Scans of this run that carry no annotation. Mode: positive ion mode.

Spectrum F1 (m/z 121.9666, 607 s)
BIG PEAKS (>33%) at m/z 121.965.
MID-SIZE PEAKS (8-33%) at m/z 122.095.
SMALL PEAKS (<8%) at m/z 121.049	122.010	122.061.

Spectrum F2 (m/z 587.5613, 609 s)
BIG PEAKS (>33%) at m/z 158.967	191.113	195.043	195.960	214.154	225.097	226.947	233.019	234.016	250.105	251.080	254.078	256.269	289.010	331.940	336.909	352.898	381.111	382.977	383.984	404.184	413.194	417.982	420.741	420.883	427.351	430.922	450.785	515.446	522.999	549.057	584.364	584.567	584.735	585.482	585.527.

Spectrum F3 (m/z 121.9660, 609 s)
BIG PEAKS (>33%) at m/z 121.965.
MID-SIZE PEAKS (8-33%) at m/z 120.997	122.096.
SMALL PEAKS (<8%) at m/z 122.069.

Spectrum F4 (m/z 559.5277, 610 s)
BIG PEAKS (>33%) at m/z 90.977	158.965	216.924	226.949	352.897	557.407.
MID-SIZE PEAKS (8-33%) at m/z 91.985	190.898	203.126	208.915	218.919	226.918	258.963	284.903	289.064	290.190	300.937	321.914	322.973	326.879	352.954	405.845	411.188	420.886	423.161	457.283	477.373	490.990	494.248	504.490	513.897	515.320	545.322	556.415	557.332	557.500.

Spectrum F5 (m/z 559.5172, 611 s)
BIG PEAKS (>33%) at m/z 559.516.
MID-SIZE PEAKS (8-33%) at m/z 90.976	226.952.
SMALL PEAKS (<8%) at m/z 87.044	120.989	123.041	136.000	147.013	153.080	177.019	181.086	203.070	216.927	217.090	219.097	225.069	253.966	256.940	259.970	273.107	290.054	322.248	326.874	331.055	331.949	352.801	390.958	396.999	425.186	480.997	490.941	517.812	556.380	556.534	557.464	557.574.

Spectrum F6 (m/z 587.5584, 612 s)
BIG PEAKS (>33%) at m/z 216.924	226.951	352.901	451.980	552.882	586.050.
MID-SIZE PEAKS (8-33%) at m/z 87.976	90.978	158.960	163.000	169.029	219.080	231.100	233.004	256.937	282.881	282.984	284.945	313.093	323.004	330.125	331.961	368.873	416.976	434.935	438.695	449.110	449.179	453.008	453.085	473.881	496.917	536.784	548.643	558.012	583.881.

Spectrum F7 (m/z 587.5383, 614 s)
BIG PEAKS (>33%) at m/z 120.983	134.891	172.978	184.860	184.880	195.976	216.917	217.043	218.925	222.997	224.982	226.953	235.956	244.072	249.146	313.028	318.902	323.860	365.147	368.899	371.943	387.964	391.999	409.935	429.271	452.933	494.806	494.896	498.970	535.253	550.291	565.885	585.304	585.430	585.487	586.035.

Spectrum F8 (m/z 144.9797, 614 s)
BIG PEAKS (>33%) at m/z 121.966.
MID-SIZE PEAKS (8-33%) at m/z 131.962	144.982.
SMALL PEAKS (<8%) at m/z 122.967	123.966.

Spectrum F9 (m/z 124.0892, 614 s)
BIG PEAKS (>33%) at m/z 124.086.
SMALL PEAKS (<8%) at m/z 83.060	84.044	84.076	96.042.

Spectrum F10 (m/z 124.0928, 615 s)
BIG PEAKS (>33%) at m/z 83.061.
MID-SIZE PEAKS (8-33%) at m/z 96.080	107.060.

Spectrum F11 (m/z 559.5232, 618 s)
BIG PEAKS (>33%) at m/z 559.516.
SMALL PEAKS (<8%) at m/z 90.977	147.013	148.016	158.958	163.112	175.035	183.910	190.021	216.919	217.079	219.002	223.960	226.917	226.957	233.072	241.244	248.103	286.155	286.983	290.969	305.053	331.147	352.962	357.200	369.930	384.971	389.077	422.951	493.337	497.283	515.020	515.305	524.694	555.873	557.972.

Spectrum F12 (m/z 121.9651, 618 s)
BIG PEAKS (>33%) at m/z 121.965.
SMALL PEAKS (<8%) at m/z 98.952.

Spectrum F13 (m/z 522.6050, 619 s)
BIG PEAKS (>33%) at m/z 522.599.
SMALL PEAKS (<8%) at m/z 80.944	90.977	124.087	147.018	153.966	158.964	162.996	216.920	218.917	226.952	233.024	235.966	269.070	270.311	287.073	298.347	299.355	302.024	306.964	327.170	336.004	337.152	354.979	367.113	384.061	385.193	389.276	390.019	447.202	453.074	457.117	458.943	463.232	463.309	520.467.

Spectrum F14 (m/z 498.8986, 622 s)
BIG PEAKS (>33%) at m/z 226.952.
MID-SIZE PEAKS (8-33%) at m/z 90.974	158.965	362.933.
SMALL PEAKS (<8%) at m/z 163.002	163.074	169.035	180.960	190.025	193.086	202.048	226.884	227.957	239.027	244.952	246.065	254.976	260.949	265.102	290.214	294.940	322.808	363.941	423.192	430.912	431.928	432.199	433.005	450.965	456.191	457.261	479.976	489.005	496.233	496.582	497.269.

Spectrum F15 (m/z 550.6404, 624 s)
BIG PEAKS (>33%) at m/z 298.347.
MID-SIZE PEAKS (8-33%) at m/z 297.335	299.352.
SMALL PEAKS (<8%) at m/z 296.324	298.299.

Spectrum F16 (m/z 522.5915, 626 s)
BIG PEAKS (>33%) at m/z 522.597.
SMALL PEAKS (<8%) at m/z 142.956	147.011	148.005	155.072	169.037	170.037	172.961	177.008	187.125	195.969	203.070	212.102	216.921	217.950	218.915	268.950	270.309	298.344	299.355	328.949	330.843	339.303	349.182	353.872	357.098	402.040	405.218	451.344	453.146	454.965	479.388	487.225	501.822	520.513	520.929.

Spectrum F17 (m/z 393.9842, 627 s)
BIG PEAKS (>33%) at m/z 90.976	158.964	226.951.
MID-SIZE PEAKS (8-33%) at m/z 113.098	190.968	392.182.
SMALL PEAKS (<8%) at m/z 119.083	123.939	155.961	175.016	189.013	190.016	190.055	191.011	195.119	213.983	220.952	227.958	243.945	257.035	257.993	258.998	259.894	260.010	260.065	278.057	350.971	351.004	352.981.

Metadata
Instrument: impact
Study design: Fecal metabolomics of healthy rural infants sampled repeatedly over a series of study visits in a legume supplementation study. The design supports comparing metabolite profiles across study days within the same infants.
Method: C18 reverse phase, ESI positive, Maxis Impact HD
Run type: blank
Data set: Malawi Legume Study
